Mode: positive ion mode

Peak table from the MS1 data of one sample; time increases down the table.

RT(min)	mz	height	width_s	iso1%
17.45	732.562	5.3e1	3	-
17.45	354.287	4.9e1	12	-
17.45	611.636	3.6e1	7	-
17.45	251.189	3.1e1	7	-
17.45	533.475	1.1e2	14	-
17.45	700.568	1.1e2	6	-
17.45	585.487	1.1e2	8	-
17.45	821.598	1.1e2	4	-
17.45	380.328	8.4e1	10	-
17.45	686.652	6.8e1	5	-
17.45	488.397	6.7e1	7	-
17.45	411.362	6.7e1	11	-
17.45	704.552	5.6e1	8	-
17.45	904.712	5.6e1	7	-
17.46	513.418	9.9e1	6	-
17.46	598.510	9.3e1	7	-
17.46	489.416	8.2e1	8	-
17.46	658.624	7.7e1	7	-
17.46	772.249	7.7e1	14	78
17.46	486.394	6.6e1	9	-
17.46	786.637	5.2e1	6	-
17.47	712.614	8.9e1	4	-
17.47	694.521	7.8e1	2	-
17.47	502.426	6.9e1	9	-
17.47	837.586	5.5e1	6	-
17.47	483.473	4.8e1	6	-
17.47	677.501	4.6e1	6	-
17.47	458.363	3.6e1	6	-
17.48	424.365	1.1e2	8	-
17.48	563.524	1.1e2	6	-
17.48	733.563	1.0e2	4	62
17.48	596.614	9.7e1	5	-
17.48	751.526	7.1e1	5	-
17.48	748.559	4.9e1	4	-
17.48	789.627	4.2e1	7	-
17.48	791.596	4.0e1	7	-
17.49	558.490	1.0e2	16	-
17.49	415.307	8.5e1	6	-
17.49	453.414	7.9e1	7	-
17.49	395.339	7.4e1	23	-
17.49	654.597	7.2e1	7	-
17.49	790.604	6.0e1	15	-
17.49	731.591	3.9e1	4	-
17.49	416.308	3.8e1	5	-
17.50	455.387	1.1e2	8	-
17.50	463.398	1.1e2	20	-
17.50	545.470	1.1e2	4	-
17.50	582.597	1.0e2	3	-
17.50	495.459	9.2e1	5	-
17.50	503.428	8.4e1	5	-
17.50	749.545	7.3e1	6	-
17.50	797.533	7.2e1	3	-
17.50	743.615	6.3e1	4	-
17.50	494.463	1.1e2	11	-
17.50	603.534	1.0e2	4	-
17.50	660.639	9.3e1	11	-
17.50	569.481	8.8e1	5	-
17.50	391.290	8.7e1	7	-
17.50	621.616	8.3e1	5	-
17.50	674.653	8.3e1	11	-
17.50	635.632	7.1e1	5	-
17.50	471.375	6.7e1	5	-
17.50	678.690	6.7e1	5	-
17.50	422.366	5.9e1	12	-
17.50	457.351	4.8e1	5	-
17.50	470.471	4.3e1	9	-
17.50	762.229	4.2e1	13	-
17.50	758.595	4.1e1	4	-
17.51	371.280	7.1e1	4	-
17.51	663.474	6.7e1	5	-
17.51	690.535	6.2e1	4	-
17.51	195.124	3.8e1	8	-
17.51	331.212	3.4e1	5	-
17.52	602.556	1.1e2	6	-
17.52	654.578	9.9e1	5	-
17.52	619.583	8.2e1	5	-
17.52	609.611	7.1e1	15	-
17.52	102.092	6.0e1	6	-
17.52	663.651	5.9e1	8	-
17.52	434.367	4.8e1	5	-
17.52	569.585	4.6e1	3	-
17.52	369.315	3.7e1	6	-
17.52	259.152	3.1e1	4	-
17.53	662.658	1.1e2	5	-
17.53	439.398	7.7e1	5	-
17.53	702.224	4.6e1	10	-
17.54	699.589	1.1e2	9	-
17.54	407.339	1.0e2	14	-
17.54	530.445	1.0e2	5	-
17.54	613.526	9.4e1	2	-
17.54	599.518	9.2e1	9	-
17.54	393.318	7.8e1	7	-
17.54	397.344	7.4e1	27	-
17.54	462.400	7.0e1	9	-
17.54	476.421	6.8e1	6	-
17.54	717.563	6.1e1	4	-
17.54	514.433	5.6e1	6	-
17.54	528.542	3.6e1	5	-
17.55	517.442	1.0e2	8	-
17.55	644.506	8.4e1	5	-
17.55	536.168	3.9e1	4	-
17.56	660.633	1.0e2	7	45
17.56	493.447	9.8e1	5	-
17.56	655.570	8.4e1	6	-
17.56	627.525	7.5e1	4	-
17.56	674.662	6.4e1	6	-
17.56	359.245	3.6e1	4	-
17.56	584.620	3.0e1	8	-
17.56	589.521	9.8e1	5	-
17.56	630.585	9.7e1	10	-
17.56	466.425	9.0e1	10	-
17.56	714.620	8.0e1	7	-
17.56	625.543	7.4e1	5	-
17.56	448.390	6.5e1	5	-
17.56	394.338	6.3e1	4	-
17.56	623.634	6.0e1	10	-
17.57	540.541	1.0e2	4	-
17.57	451.399	9.0e1	8	-
17.57	391.297	8.5e1	9	-
17.57	772.625	8.2e1	6	-
17.57	488.404	6.3e1	2	-
17.57	998.303	3.6e1	6	-
17.57	195.122	3.3e1	3	-
17.58	495.449	1.0e2	9	-
17.58	574.534	9.4e1	4	-
17.58	699.609	8.8e1	3	-
17.58	540.444	7.6e1	7	-
17.58	740.640	6.1e1	5	-
17.58	669.570	5.4e1	6	-
17.58	731.572	4.7e1	6	-
17.58	689.668	4.6e1	7	-
17.58	788.613	4.3e1	5	-
17.58	523.858	4.2e1	5	-
17.58	755.645	4.1e1	9	-
17.58	777.590	3.9e1	5	-
17.59	559.489	1.1e2	16	-
17.59	568.579	1.1e2	19	-
17.59	621.596	8.7e1	4	-
17.59	450.399	8.0e1	6	-
17.59	417.314	7.8e1	16	-
17.59	474.393	7.1e1	7	-
17.59	422.371	6.4e1	6	-
17.59	764.544	5.0e1	9	-
17.59	761.239	4.6e1	4	-
17.59	182.192	4.1e1	15	-
17.59	612.183	3.5e1	5	-
17.59	349.298	3.2e1	8	-
17.60	616.574	1.1e2	8	-
17.60	558.481	1.1e2	7	-
17.60	464.416	1.0e2	14	-
17.60	446.343	7.0e1	4	-
17.60	688.551	6.6e1	8	-
17.60	692.695	5.7e1	7	-
17.60	704.705	4.9e1	7	-
17.60	821.614	4.6e1	5	-
17.60	583.604	4.6e1	9	-
17.60	412.384	3.5e1	6	-
17.61	488.396	7.9e1	5	-
17.61	102.091	6.8e1	6	-
17.61	399.317	6.6e1	7	-
17.61	232.018	5.4e1	4	-
17.61	413.275	5.1e1	4	-
17.61	675.654	4.6e1	4	-
17.61	691.690	4.4e1	10	-
17.61	999.296	4.2e1	5	-
17.61	684.596	1.1e2	4	-
17.61	603.539	9.5e1	3	-
17.61	705.538	8.5e1	11	-
17.61	425.372	8.5e1	16	-
17.61	515.433	8.0e1	8	-
17.61	661.516	7.2e1	4	-
17.61	359.237	6.4e1	7	-
17.61	229.143	5.9e1	10	-
17.61	145.988	4.5e1	8	-
17.61	426.391	4.4e1	4	-
17.61	528.550	3.6e1	5	-
17.62	429.322	1.0e2	21	40
17.62	581.482	6.8e1	3	-
17.62	435.367	6.4e1	9	-
17.62	760.222	5.8e1	11	-
17.62	215.127	5.7e1	18	-
17.62	661.647	4.5e1	3	-
17.63	685.211	9.3e1	9	-
17.63	674.651	8.8e1	5	-
17.63	707.518	8.6e1	8	51
17.63	1151.310	7.2e1	5	75
17.63	575.524	7.0e1	5	-
17.63	422.361	6.5e1	6	-
17.63	696.601	6.1e1	8	-
17.63	462.393	6.0e1	3	-
17.63	1153.291	5.0e1	5	-
17.63	718.724	4.0e1	4	-
17.63	259.154	3.5e1	8	-
17.64	619.456	8.2e1	10	-
17.64	693.500	5.7e1	3	-
17.65	217.107	1.1e2	19	-
17.65	533.376	1.0e2	6	-
17.65	313.237	1.0e2	44	-
17.65	582.601	9.7e1	8	-
17.65	509.480	9.2e1	2	-
17.65	664.662	8.7e1	13	-
17.65	371.283	8.7e1	7	-
17.65	619.592	6.8e1	4	-
17.65	359.242	6.1e1	8	-
17.65	772.244	5.1e1	3	78
17.65	331.208	4.3e1	4	-
17.65	355.284	3.5e1	14	-
17.66	477.409	1.0e2	6	-
17.66	612.525	9.6e1	6	-
17.66	701.590	8.2e1	7	-
17.66	596.503	8.0e1	6	-
17.66	726.630	7.9e1	4	-
17.66	733.567	7.6e1	7	-
17.66	781.200	7.1e1	3	-
17.66	358.267	5.4e1	19	-
17.66	483.462	5.1e1	5	-
17.67	506.463	1.1e2	6	-
17.67	449.380	9.6e1	5	-
17.67	626.557	9.6e1	2	-
17.67	461.385	8.9e1	8	-
17.67	616.473	8.4e1	9	-
17.67	525.510	8.0e1	4	-
17.67	409.353	7.3e1	13	-
17.67	699.223	6.7e1	11	-
17.67	595.600	6.5e1	9	-
17.67	717.568	6.0e1	4	-
17.67	748.589	5.6e1	4	-
17.67	704.558	5.5e1	5	-
17.67	750.556	5.4e1	3	-
17.67	383.330	5.2e1	6	-
17.67	420.347	4.9e1	4	-
17.67	505.322	4.8e1	7	-
17.67	478.431	1.1e2	6	-
17.67	640.555	1.1e2	3	-
17.67	574.524	1.1e2	3	-
17.67	481.439	8.6e1	8	-
17.67	568.479	7.9e1	9	-
17.67	749.560	6.4e1	10	-
17.67	500.407	5.8e1	5	-
17.67	502.430	5.8e1	5	-
17.67	315.177	4.2e1	6	-
17.68	568.573	1.1e2	4	-
17.68	532.473	1.0e2	10	-
17.68	540.549	9.3e1	15	-
17.68	453.405	9.0e1	4	-
17.68	729.613	6.1e1	6	-
17.68	471.370	5.9e1	4	-
17.68	691.671	4.3e1	4	-
17.69	396.341	1.1e2	4	-
17.69	411.359	9.9e1	22	-
17.69	603.549	9.9e1	4	-
17.69	583.494	9.4e1	12	-
17.69	596.608	9.3e1	4	-
17.69	591.563	8.9e1	12	-
17.69	394.343	8.5e1	20	-
17.69	539.530	8.4e1	9	-
17.69	654.571	6.7e1	4	-
17.69	652.672	6.6e1	7	-
17.69	1153.313	5.8e1	6	61
17.70	530.453	1.1e2	13	-
17.70	547.502	9.6e1	6	-
17.70	583.481	9.2e1	4	-
17.70	467.427	9.0e1	7	-
17.70	593.583	8.7e1	4	-
17.70	624.644	8.2e1	7	-
17.70	407.332	8.0e1	4	-
17.70	658.627	7.8e1	7	-
17.70	688.671	7.3e1	13	-
17.70	512.521	7.1e1	7	-
17.71	447.360	1.1e2	5	-
17.71	636.640	1.1e2	5	-
17.71	577.543	1.1e2	12	-
17.71	380.331	9.2e1	14	-
17.71	547.385	7.8e1	4	-
17.71	425.378	7.7e1	7	-
17.71	533.369	7.7e1	7	-
17.71	627.544	7.4e1	6	-
17.71	740.655	6.9e1	6	-
17.71	497.478	6.6e1	3	-
17.71	719.552	6.3e1	9	-
17.71	581.586	6.2e1	11	-
17.71	742.658	6.0e1	4	-
17.71	367.319	5.6e1	11	-
17.71	498.506	5.5e1	6	-
17.71	593.482	5.4e1	4	-
17.71	723.500	5.0e1	4	-
17.71	734.566	4.2e1	3	-
17.71	327.254	3.9e1	11	-
17.71	406.333	3.9e1	7	-
17.71	701.235	3.9e1	5	-
17.72	1163.360	1.0e2	11	62
17.72	569.471	9.7e1	4	-
17.72	610.628	9.5e1	7	-
17.72	433.353	8.5e1	6	-
17.72	674.661	8.0e1	4	-
17.72	422.370	6.8e1	5	-
17.72	446.340	6.5e1	5	-
17.72	591.418	5.4e1	7	-
17.72	584.492	1.1e2	2	-
17.72	544.475	1.0e2	14	-
17.72	518.459	1.0e2	13	-
17.72	541.453	9.8e1	5	-
17.72	481.446	9.7e1	6	-
17.72	596.514	9.1e1	4	-
17.72	405.325	7.6e1	9	-
17.72	368.305	7.5e1	10	-
17.72	391.291	7.2e1	7	-
17.72	691.532	6.4e1	7	-
17.72	711.621	6.1e1	5	-
17.72	1151.307	6.0e1	7	-
17.72	772.624	5.9e1	7	-
17.72	595.606	5.4e1	2	-
17.72	619.444	5.2e1	6	-
17.72	536.171	4.2e1	7	-
17.72	760.579	4.1e1	3	-
17.72	789.611	4.0e1	6	-
17.72	716.707	3.9e1	7	-
17.73	575.525	1.1e2	4	-
17.73	480.439	1.1e2	17	-
17.73	489.414	1.1e2	3	-
17.73	466.424	1.0e2	6	-
17.73	515.431	1.0e2	7	-
17.73	476.407	8.3e1	6	-
17.73	746.576	8.2e1	17	-
17.73	450.405	8.1e1	4	-
17.73	448.375	6.5e1	9	-
17.73	434.366	5.9e1	5	-
17.73	427.393	4.3e1	4	-
17.73	665.692	4.1e1	4	-
17.73	788.620	3.3e1	6	-
17.74	561.507	1.0e2	8	-
17.74	558.488	1.0e2	7	-
17.74	660.644	1.0e2	10	-
17.74	598.510	1.0e2	3	-
17.74	408.361	9.9e1	5	-
17.74	504.438	9.4e1	6	-
17.74	763.549	4.7e1	3	-
17.74	611.195	4.7e1	10	-
17.75	459.352	1.1e2	9	-
17.75	453.409	1.1e2	9	-
17.75	582.588	1.1e2	2	-
17.75	642.578	1.0e2	4	-
17.75	447.365	1.0e2	5	-
17.75	662.652	1.0e2	8	-
17.75	421.354	9.5e1	5	-
17.75	626.553	9.2e1	4	-
17.75	407.339	9.0e1	5	-
17.75	516.438	8.2e1	27	-
17.75	395.340	7.9e1	12	-
17.75	502.416	7.2e1	3	-
17.75	393.322	7.2e1	6	-
17.75	500.415	7.1e1	8	-
17.75	744.592	6.6e1	6	-
17.75	462.393	6.6e1	5	-
17.75	667.566	6.4e1	8	-
17.75	215.128	5.9e1	4	-
17.75	717.559	5.7e1	4	-
17.75	432.335	4.2e1	3	-
17.75	612.198	4.1e1	7	-
17.75	495.369	3.8e1	3	-
17.76	452.406	1.1e2	7	-
17.76	449.383	1.0e2	8	-
17.76	703.557	1.0e2	10	-
17.76	559.496	1.0e2	5	-
17.76	599.508	9.8e1	9	-
17.76	650.651	9.8e1	6	-
17.76	409.355	9.8e1	8	-
17.76	492.444	9.6e1	13	-
17.76	478.437	8.9e1	2	-
17.76	439.394	8.8e1	8	-
17.76	540.449	8.8e1	6	-
17.76	379.305	8.1e1	12	-
17.76	415.305	7.8e1	4	-
17.76	747.577	6.6e1	10	-
17.76	683.585	5.9e1	3	-
17.76	651.559	5.6e1	5	-
17.76	523.856	4.5e1	9	-
17.76	759.230	4.4e1	4	-
17.77	461.384	1.1e2	6	-
17.77	479.427	1.0e2	11	-
17.77	698.618	1.0e2	3	-
17.77	728.614	9.0e1	4	-
17.77	541.438	7.5e1	7	-
17.77	624.538	6.8e1	6	-
17.77	742.634	6.8e1	6	-
17.77	474.390	6.5e1	4	-
17.77	715.597	6.0e1	5	-
17.77	229.142	5.5e1	4	-
17.77	383.328	4.5e1	6	-
17.78	495.464	1.1e2	3	-
17.78	554.557	9.9e1	7	-
17.78	504.445	9.7e1	10	-
17.78	659.534	9.3e1	12	-
17.78	397.347	9.2e1	10	-
17.78	610.192	7.0e1	11	-
17.78	338.343	4.6e1	5	-
17.78	435.366	8.2e1	7	-
17.78	637.651	5.6e1	3	-
17.78	291.257	5.1e1	15	-
17.78	598.630	3.9e1	3	-
